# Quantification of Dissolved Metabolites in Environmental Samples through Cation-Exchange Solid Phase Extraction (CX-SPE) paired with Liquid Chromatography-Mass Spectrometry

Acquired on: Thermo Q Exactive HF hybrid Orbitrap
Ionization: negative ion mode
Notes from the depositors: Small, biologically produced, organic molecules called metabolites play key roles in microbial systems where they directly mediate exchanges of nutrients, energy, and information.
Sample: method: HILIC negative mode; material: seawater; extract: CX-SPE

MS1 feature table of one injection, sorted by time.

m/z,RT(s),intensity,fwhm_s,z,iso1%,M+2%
227.166,204,5.0e4,13,-,-,-
185.154,204,4.8e4,98,-,-,-
186.113,204,4.2e4,14,-,-,-
136.039,204,3.6e4,13,-,-,-
196.987,205,4.3e4,9,-,-,-
170.082,205,4.0e4,11,-,-,-
214.081,206,2.5e5,58,-,-,-
148.952,206,2.0e5,136,-,-,-
160.991,206,8.8e4,13,-,-,-
212.016,206,7.4e4,6,-,-,-
227.163,206,6.4e4,18,-,-,-
112.070,206,5.1e4,20,-,-,-
139.975,206,4.5e4,10,-,-,-
140.985,207,5.3e4,41,-,-,-
158.126,207,5.3e4,32,-,-,-
101.035,207,4.4e4,48,-,-,-
178.062,207,3.9e4,9,-,-,-
257.240,207,3.6e4,25,-,-,-
88.039,208,5.4e4,23,-,-,-
132.074,208,4.0e4,8,-,-,-
93.008,208,2.6e5,10,-,-,-
90.009,208,2.5e5,25,-,-,-
115.039,208,2.0e5,47,-,-,-
108.019,208,1.5e5,5,-,-,-
187.062,208,1.4e5,30,-,-,-
210.078,208,1.1e5,14,-,-,-
119.024,208,8.8e4,16,-,-,-
133.059,208,8.5e4,8,-,-,-
239.106,208,7.4e4,12,-,-,-
211.074,208,7.3e4,6,-,-,-
237.089,208,6.4e4,15,-,-,-
122.071,208,6.2e4,11,-,-,-
82.960,208,5.7e4,31,-,-,-
201.089,208,5.1e4,14,-,-,-
146.046,208,4.7e4,9,-,-,-
109.941,208,4.2e4,29,-,-,-
176.094,208,4.0e4,18,-,-,-
205.073,208,3.8e4,8,-,-,-
212.019,209,6.6e4,12,-,-,-
138.986,209,5.2e4,14,-,-,-
183.992,210,9.5e4,17,-,-,-
197.083,210,3.8e4,24,-,-,-
111.008,210,3.6e4,25,-,-,-
174.067,211,5.4e4,15,-,-,-
176.082,211,4.9e4,14,-,-,-
136.942,211,4.2e4,65,-,-,-
121.059,211,3.9e4,18,-,-,-
205.051,211,3.7e4,23,-,-,-
137.994,211,3.5e4,15,-,-,-
134.035,212,2.8e5,23,-,-,-
111.055,212,2.4e5,18,-,-,-
65.997,212,2.3e5,15,-,-,-
99.019,212,2.1e5,16,-,-,-
135.067,212,1.8e5,19,-,-,-
69.008,212,1.5e5,8,-,-,-
76.987,212,1.5e5,10,-,-,-
128.941,212,1.2e5,11,-,-,-
200.094,212,1.1e5,19,-,-,-
152.046,212,7.6e4,18,-,-,-
84.027,212,6.7e4,8,-,-,-
138.030,212,6.5e4,21,-,-,-
218.105,212,4.6e4,8,-,-,-
163.006,212,4.6e4,17,-,-,-
179.057,212,4.3e4,14,-,-,-
66.009,213,2.5e5,6,-,-,-
150.030,213,4.2e4,17,-,-,-
142.014,214,8.0e4,16,-,-,-
212.016,214,6.1e4,8,-,-,-
130.938,214,5.0e4,10,-,-,-
189.089,214,4.8e4,4,-,-,-
288.910,214,3.9e4,16,-,-,-
159.067,215,2.8e5,17,-,-,-
175.062,215,2.0e5,17,-,-,-
172.062,215,1.7e5,10,-,-,-
198.078,215,1.6e5,16,-,-,-
173.046,215,1.1e5,37,-,-,-
161.083,215,1.1e5,16,-,-,-
146.035,215,1.1e5,24,-,-,-
160.051,215,8.8e4,26,-,-,-
191.094,215,8.4e4,19,-,-,-
158.046,215,8.0e4,24,-,-,-
212.131,215,7.2e4,13,-,-,-
110.043,215,7.2e4,12,-,-,-
98.035,215,6.3e4,21,-,-,-
137.046,215,5.9e4,15,-,-,-
221.154,215,5.3e4,106,-,-,-
230.105,215,5.3e4,13,-,-,-
200.057,215,5.0e4,25,-,-,-
187.073,215,4.5e4,4,-,-,-
111.044,215,4.2e4,25,-,-,-
145.040,215,4.0e4,5,-,-,-
115.014,215,3.9e4,17,-,-,-
135.970,215,3.6e4,8,-,-,-
254.104,215,3.6e4,36,-,-,-
93.045,216,6.1e4,55,-,-,-
124.001,216,3.9e4,39,-,-,-
167.053,217,1.2e5,6,-,-,-
80.916,217,3.6e4,22,-,-,-
141.074,218,9.5e4,13,-,-,-
61.027,218,5.3e4,9,-,-,-
145.983,218,4.1e4,7,-,-,-
87.019,219,5.7e4,16,-,-,-
181.991,219,4.0e4,28,-,-,-
269.104,219,3.7e4,23,-,-,-
122.035,220,2.7e5,16,-,-,-
95.024,220,2.7e5,17,-,-,-
138.066,220,2.1e5,18,-,-,-
108.056,220,1.8e5,5,-,-,-
177.078,220,1.8e5,20,-,-,-
173.083,220,1.8e5,16,-,-,-
67.029,220,1.6e5,12,-,-,-
97.040,220,1.5e5,21,-,-,-
109.051,220,1.1e5,5,-,-,-
84.019,220,9.9e4,7,-,-,-
160.062,220,9.2e4,5,-,-,-
151.062,220,8.4e4,7,-,-,-
94.040,220,7.8e4,20,-,-,-
95.060,220,6.1e4,38,-,-,-
164.046,220,5.9e4,19,-,-,-
132.020,220,5.4e4,9,-,-,-
139.051,220,5.1e4,23,-,-,-
137.071,220,4.6e4,10,-,-,-
115.050,220,3.9e4,14,-,-,-
108.019,221,1.6e5,4,-,-,-
215.002,221,9.5e4,13,-,-,-
104.024,221,9.5e4,8,-,-,-
135.030,221,7.3e4,7,-,-,-
166.957,221,6.1e4,122,-,-,-
199.098,221,5.4e4,25,-,-,-
178.054,221,4.1e4,41,-,-,-
225.982,224,2.6e5,7,-,-,-
242.013,224,1.5e5,14,-,-,-
155.071,224,8.3e4,7,-,-,-
139.014,224,5.3e4,9,-,-,-
127.075,224,5.0e4,19,-,-,-
145.983,224,3.8e4,24,-,-,-
189.981,224,3.6e4,5,-,-,-
144.056,224,1.4e5,10,-,-,-
94.029,224,1.1e5,76,-,-,-
156.056,224,6.6e4,9,-,-,-
227.159,224,6.4e4,26,-,-,-
108.995,224,4.5e4,32,-,-,-
199.062,224,3.6e4,25,-,-,-
201.023,225,3.0e5,9,-,-,-
202.978,225,1.2e5,12,-,-,-
134.059,225,5.4e4,24,-,-,-
212.134,225,5.3e4,4,-,-,-
78.966,226,2.0e5,215,-,-,-
103.039,226,8.6e4,29,-,-,-
155.988,226,4.7e4,4,-,-,-
94.963,226,4.2e4,20,-,-,-
204.976,226,3.8e4,10,-,-,-
94.962,227,4.0e4,117,-,-,-
79.956,228,2.8e5,94,-,-,-
110.939,228,4.1e4,79,-,-,-
207.050,228,3.6e4,33,-,-,-
66.009,229,2.4e5,6,-,-,-
134.071,229,1.7e5,4,-,-,-
108.019,229,1.5e5,4,-,-,-
119.061,229,1.4e5,14,-,-,-
133.040,229,1.2e5,8,-,-,-
194.076,229,1.0e5,53,-,-,-
164.082,229,9.0e4,7,-,-,-
121.954,229,8.8e4,12,-,-,-
188.057,229,7.7e4,15,-,-,-
162.959,229,5.7e4,25,-,-,-
115.029,229,5.7e4,24,-,-,-
166.093,229,3.9e4,87,-,-,-
182.046,229,3.6e4,18,-,-,-
61.017,230,1.1e5,6,-,-,-
157.086,230,7.2e4,9,-,-,-
93.972,230,6.1e4,19,-,-,-
258.922,230,5.9e4,30,-,-,-
141.961,230,5.8e4,13,-,-,-
170.975,230,5.0e4,17,-,-,-
106.980,230,4.5e4,6,-,-,-
95.951,231,6.5e4,12,-,-,-
122.975,231,4.7e4,8,-,-,-
152.035,231,4.6e4,22,-,-,-
113.023,233,5.4e4,11,-,-,-
198.954,233,5.4e4,24,-,-,-
205.050,233,4.0e4,19,-,-,-
188.939,234,7.7e4,43,-,-,-
183.004,235,4.1e4,11,-,-,-
162.023,236,9.0e4,23,-,-,-
116.959,236,4.4e4,36,-,-,-
379.139,239,3.5e4,24,-,-,-
104.024,239,9.1e4,19,-,-,-
191.057,239,4.2e4,11,-,-,-
167.053,241,1.5e5,38,-,-,-
94.997,241,4.4e4,52,-,-,-
250.145,241,3.7e4,8,-,-,-
61.027,242,7.0e4,30,-,-,-
168.030,242,6.1e4,37,-,-,-
225.077,242,4.8e4,8,-,-,-
326.115,242,3.5e4,11,-,-,-
82.953,243,2.8e5,22,-,-,-
69.008,243,1.0e5,34,-,-,-
227.129,243,3.8e4,9,-,-,-
84.950,244,1.1e5,20,-,-,-
